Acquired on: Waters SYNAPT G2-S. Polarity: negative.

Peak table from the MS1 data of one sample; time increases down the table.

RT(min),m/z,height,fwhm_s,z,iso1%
6.84,393.027,1.7e3,9,-,-
6.84,281.138,1.7e3,14,1,16
6.84,296.185,1.1e3,5,-,-
6.84,377.174,7.2e2,5,-,-
6.84,319.028,6.4e2,10,-,-
6.84,343.169,3.7e2,3,-,-
6.84,323.185,3.4e2,19,-,-
6.84,351.108,3.2e2,24,-,-
6.86,330.137,1.8e3,5,-,-
6.86,454.153,1.5e3,6,-,-
6.86,417.212,1.4e3,4,-,-
6.86,162.022,1.2e3,7,-,-
6.86,362.070,1.2e3,6,-,-
6.86,229.144,1.1e3,10,-,-
6.86,439.197,8.1e2,3,-,-
6.86,295.154,7.5e2,7,-,-
6.86,269.175,7.0e2,5,-,-
6.86,361.153,5.7e2,13,-,-
6.86,263.130,5.4e2,7,-,-
6.86,258.990,4.5e2,63,-,-
6.86,383.207,4.0e2,15,-,-
6.87,399.202,2.9e3,3,-,-
6.87,288.126,1.8e3,13,-,-
6.87,294.110,1.2e3,6,-,-
6.87,551.247,7.7e2,5,-,-
6.87,429.249,7.1e2,6,-,-
6.87,181.123,5.6e2,4,-,-
6.87,449.222,4.2e2,10,-,-
6.87,412.206,3.6e2,18,-,-
6.89,213.022,1.0e3,12,-,-
6.89,201.112,7.1e2,5,-,-
6.89,366.195,4.8e2,9,-,-
6.89,277.143,4.7e2,6,-,-
6.89,427.234,4.5e2,4,-,-
6.89,254.143,3.1e2,4,-,-
6.89,358.163,2.8e2,7,-,-
6.91,385.085,1.4e3,5,1,20
6.91,283.117,1.1e3,36,-,-
6.91,415.096,1.1e3,5,-,-
6.91,331.175,1.0e3,3,-,-
6.91,327.217,8.7e2,11,-,-
6.91,262.144,7.2e2,7,-,-
6.91,239.164,5.0e2,5,-,-
6.91,547.240,4.9e2,10,-,-
6.91,301.165,2.8e2,5,-,-
6.91,317.033,2.8e2,9,-,-
6.92,271.154,1.4e3,6,-,-
6.92,431.227,9.8e2,7,-,-
6.92,377.167,6.4e2,6,-,-
6.92,463.198,4.7e2,8,-,-
6.92,298.053,4.3e2,8,-,-
6.92,666.316,3.8e2,8,-,-
6.92,402.168,3.1e2,9,-,-
6.92,390.988,3.1e2,7,-,-
6.92,289.130,3.0e2,10,-,-
6.94,266.139,2.9e3,7,-,-
6.94,375.014,1.6e3,8,1,22
6.94,367.139,8.8e2,12,-,-
6.94,228.159,8.1e2,6,-,-
6.94,281.174,4.3e2,7,-,-
6.94,368.151,3.8e2,9,-,-
6.94,412.198,3.0e2,7,-,-
6.96,319.175,3.0e3,4,-,-
6.96,116.035,1.3e3,5,-,-
6.96,381.191,8.0e2,7,-,-
6.96,541.028,7.9e2,47,-,-
6.96,421.161,4.7e2,18,-,-
6.96,369.158,4.7e2,7,-,-
6.96,211.096,4.5e2,8,-,-
6.96,392.990,4.3e2,9,-,-
6.99,456.169,1.5e3,10,1,30
6.99,397.058,1.1e3,8,-,-
6.99,407.171,8.5e2,7,-,-
6.99,330.138,7.3e2,6,-,-
6.99,314.051,4.7e2,12,-,-
6.99,367.176,4.6e2,17,-,-
6.99,307.116,3.5e2,12,-,-
6.99,259.027,3.0e2,17,-,-
6.99,130.965,2.7e2,20,-,-
7.00,401.216,1.7e3,5,-,-
7.00,351.104,3.7e2,8,-,-
7.00,348.184,3.5e2,7,-,-
7.00,308.123,3.5e2,8,-,-
7.02,299.095,1.5e3,11,1,24
7.02,443.227,7.1e2,9,-,-
7.02,279.160,6.9e2,4,-,-
7.02,356.153,6.4e2,9,-,-
7.02,392.994,3.8e2,5,-,-
7.02,300.129,2.8e2,9,-,-
7.04,301.165,1.2e3,3,-,-
7.04,285.170,1.1e3,7,-,-
7.04,429.154,8.6e2,6,-,-
7.04,497.075,6.8e2,17,-,-
7.04,380.991,5.0e2,16,-,-
7.04,260.989,3.7e2,12,-,-
7.04,222.113,3.5e2,5,-,-
7.04,277.109,2.7e2,11,-,-
7.04,461.218,2.5e2,15,-,-
7.06,178.123,2.4e3,6,-,-
7.06,310.202,1.5e3,6,-,-
7.06,164.071,1.2e3,26,1,17
7.06,337.163,4.9e2,15,-,-
7.06,329.232,4.6e2,11,-,-
7.06,249.114,4.5e2,17,-,-
7.06,174.955,4.5e2,42,-,-
7.06,225.073,4.1e2,10,-,-
7.06,427.195,4.0e2,8,-,-
7.06,227.128,3.8e2,15,-,-
7.06,544.293,3.1e2,10,-,-
7.06,357.154,2.7e2,8,-,-
7.07,238.144,4.2e3,5,1,13
7.07,250.144,1.7e3,10,1,14
7.07,223.170,5.2e2,4,-,-
7.07,306.131,4.9e2,4,-,-
7.07,183.138,4.5e2,9,-,-
7.07,261.113,3.9e2,9,-,-
7.07,276.126,3.2e2,13,-,-
7.07,527.039,3.1e2,13,-,-
7.07,267.122,2.6e2,7,-,-
7.09,157.086,3.7e3,11,1,15
7.09,549.231,1.8e3,4,-,-
7.09,411.977,6.1e2,30,-,-
7.09,653.262,6.0e2,5,-,-
7.09,417.210,5.5e2,4,-,-
7.09,287.045,4.0e2,12,-,-
7.09,291.071,3.7e2,4,-,-
7.09,207.138,3.0e2,9,-,-
7.09,301.033,2.7e2,10,-,-
7.11,262.107,1.3e3,7,-,-
7.11,241.016,1.2e3,9,-,-
7.11,347.164,1.0e3,8,1,20
7.11,393.155,5.5e2,7,-,-
7.11,258.038,3.6e2,8,-,-
7.11,337.160,2.9e2,10,-,-
7.12,365.162,3.0e3,4,-,-
7.12,279.123,1.6e3,15,1,22
7.12,380.178,7.9e2,8,-,-
7.12,716.262,5.2e2,6,-,-
7.12,290.021,3.4e2,14,-,-
7.12,955.458,2.8e2,13,-,-
7.14,268.154,1.2e3,6,-,-
7.14,116.034,9.9e2,7,-,-
7.14,297.038,4.3e2,8,-,-
7.14,191.074,2.7e2,12,-,-
7.17,264.123,2.1e3,5,-,-
7.17,342.137,1.6e3,30,-,-
7.17,411.201,1.4e3,6,-,-
7.17,308.125,9.4e2,6,-,-
7.17,263.092,5.2e2,5,-,-
7.17,317.069,4.5e2,9,-,-
7.17,381.026,3.0e2,18,-,-
7.17,415.231,3.0e2,8,-,-
7.19,225.149,2.7e3,6,-,-
7.19,376.996,2.1e3,8,1,26
7.19,226.145,1.5e3,4,-,-
7.19,263.129,7.4e2,7,-,-
7.19,359.186,6.3e2,5,-,-
7.19,365.195,6.1e2,11,-,-
7.19,327.090,5.8e2,8,-,-
7.19,395.137,4.1e2,9,-,-
7.19,361.131,3.2e2,5,-,-
7.20,238.144,3.7e3,4,-,-
7.20,427.069,2.5e3,8,1,20
7.20,295.154,2.3e3,7,1,22
7.20,425.181,1.4e3,6,-,-
7.20,344.152,1.1e3,12,-,-
7.20,223.133,4.0e2,11,-,-
7.20,514.075,3.7e2,29,-,-
7.20,267.089,3.1e2,12,-,-
7.20,209.154,2.7e2,5,-,-
7.22,243.160,1.0e3,5,-,-
7.22,301.080,8.6e2,8,-,-
7.22,291.035,4.0e2,7,-,-
7.22,147.044,3.7e2,20,-,-
7.22,527.050,3.7e2,16,-,-
7.22,619.314,3.4e2,6,-,-
7.22,351.053,3.1e2,13,-,-
7.22,321.130,3.0e2,10,-,-
7.24,364.996,2.4e3,10,1,22
7.24,333.191,1.7e3,5,-,-
7.24,285.039,1.2e3,7,-,-
7.24,281.044,7.9e2,7,-,-
7.24,301.082,7.0e2,9,-,-
7.24,292.154,5.1e2,6,-,-
7.24,296.186,3.7e2,8,-,-
7.24,269.079,3.7e2,7,-,-
7.24,381.192,3.4e2,13,-,-
7.24,313.074,3.4e2,10,-,-
7.24,323.184,3.0e2,7,-,-
7.24,228.009,2.9e2,7,-,-
7.24,343.085,2.9e2,11,-,-
7.26,361.001,2.8e3,8,1,22
7.26,289.020,2.7e3,8,1,7
7.26,270.170,2.1e3,4,-,-
7.26,228.160,1.6e3,4,-,-
7.26,364.019,9.0e2,7,-,-
7.26,397.057,5.7e2,8,-,-
7.26,263.126,5.3e2,13,-,-
7.26,197.153,4.7e2,3,-,-
7.26,241.144,4.2e2,6,-,-
